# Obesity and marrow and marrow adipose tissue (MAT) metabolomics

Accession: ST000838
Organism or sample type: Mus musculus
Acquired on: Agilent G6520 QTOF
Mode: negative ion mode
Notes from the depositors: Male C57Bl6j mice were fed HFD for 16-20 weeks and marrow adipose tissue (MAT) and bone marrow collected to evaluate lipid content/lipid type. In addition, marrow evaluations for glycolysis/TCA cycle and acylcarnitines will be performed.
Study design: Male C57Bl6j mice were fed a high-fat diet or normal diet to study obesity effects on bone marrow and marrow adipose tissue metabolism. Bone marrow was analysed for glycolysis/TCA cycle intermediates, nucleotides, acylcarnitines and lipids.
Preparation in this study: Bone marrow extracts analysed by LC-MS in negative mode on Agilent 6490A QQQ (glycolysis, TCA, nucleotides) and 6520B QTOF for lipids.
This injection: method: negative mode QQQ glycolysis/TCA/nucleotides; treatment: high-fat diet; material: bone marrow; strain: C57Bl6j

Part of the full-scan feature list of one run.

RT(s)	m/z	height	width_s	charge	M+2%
481	1082.575	1.4e3	7	-	-
481	552.861	1.3e3	10	-	-
482	388.858	2.6e3	184	-	-
482	484.975	2.0e3	66	-	-
482	518.863	1.8e3	11	-	-
482	532.821	1.8e3	7	-	-
482	111.019	1.5e3	13	-	-
482	972.611	1.5e3	4	-	-
482	908.681	1.5e3	9	-	-
482	926.647	1.4e3	6	-	-
482	920.634	1.4e3	4	-	-
482	1064.596	1.4e3	19	-	-
482	632.948	1.3e3	8	-	-
483	720.724	2.6e3	7	-	-
483	322.969	2.4e3	112	-	-
483	876.668	2.1e3	15	-	-
483	1029.597	1.7e3	11	-	-
483	786.819	1.6e3	12	-	-
483	888.651	1.6e3	9	-	-
483	1116.547	1.5e3	7	-	-
483	1187.535	1.3e3	7	-	-
484	362.899	3.2e3	119	-	-
484	788.679	2.8e3	13	-	-
484	598.868	2.8e3	12	-	-
484	556.852	2.5e3	12	-	-
484	722.713	2.3e3	15	-	-
484	580.907	2.3e3	11	-	-
484	624.751	2.3e3	16	-	-
484	598.789	2.2e3	13	-	-
484	988.653	1.9e3	9	-	-
484	444.982	1.8e3	49	-	-
484	841.663	1.8e3	19	-	-
484	600.786	1.8e3	71	-	-
484	916.677	1.7e3	28	-	-
484	878.666	1.6e3	16	-	-
484	1006.604	1.5e3	7	-	-
484	802.728	1.5e3	10	-	-
484	883.678	1.3e3	9	-	-
484	1026.601	1.3e3	9	-	-
484	1043.613	1.3e3	9	-	-
485	874.672	3.0e3	13	-	-
485	664.745	2.3e3	12	-	-
485	870.652	1.9e3	26	-	-
485	943.633	1.8e3	77	-	-
485	542.830	1.6e3	12	-	-
485	868.678	1.5e3	7	-	-
485	364.976	1.4e3	20	-	-
486	346.930	3.0e3	112	-	-
486	484.889	2.8e3	13	-	-
486	932.645	2.0e3	13	-	-
486	1036.604	1.6e3	12	-	-
486	781.699	1.5e3	5	-	-
486	238.968	1.5e3	44	-	-
486	1114.560	1.5e3	26	-	-
486	928.640	1.4e3	9	-	-
486	1062.603	1.3e3	10	-	-
486	764.709	1.3e3	9	-	-
486	732.710	1.3e3	12	-	-
486	913.653	1.3e3	14	-	-
487	214.049	6.2e3	59	-	-
487	818.701	2.1e3	13	-	-
487	895.645	1.8e3	37	-	-
487	585.344	1.7e3	128	-	-
487	967.634	1.5e3	8	1	-
487	1144.564	1.5e3	27	-	-
487	974.636	1.5e3	10	-	-
487	1083.573	1.5e3	14	-	-
487	1057.580	1.4e3	6	-	-
487	839.673	1.3e3	13	-	-
487	353.947	1.3e3	13	-	-
487	885.667	1.3e3	12	-	-
488	822.679	1.8e3	18	-	-
488	550.782	1.8e3	27	-	-
488	919.632	1.7e3	25	-	-
488	493.994	1.6e3	55	-	-
488	912.661	1.6e3	20	-	-
488	1050.595	1.6e3	12	1	-
488	871.650	1.4e3	11	-	-
489	306.938	4.1e3	121	-	-
489	362.980	3.7e3	110	-	-
489	264.928	3.3e3	178	-	-
489	952.605	2.5e3	130	-	-
489	680.865	2.2e3	18	-	-
489	1052.597	2.1e3	73	-	-
489	576.904	1.8e3	21	-	-
489	744.738	1.8e3	10	-	-
489	704.912	1.7e3	63	-	-
489	920.647	1.6e3	6	-	-
489	517.957	1.5e3	14	-	-
489	817.679	1.4e3	19	-	-
489	700.740	1.4e3	7	-	-
489	558.853	1.4e3	10	-	-
489	1131.563	1.3e3	18	-	-
489	904.631	1.3e3	5	-	-
490	484.896	2.5e3	10	-	-
490	704.806	2.1e3	11	-	-
490	346.020	1.9e3	78	-	-
490	860.699	1.9e3	9	-	-
490	1162.543	1.8e3	96	-	-
490	542.837	1.8e3	11	-	-
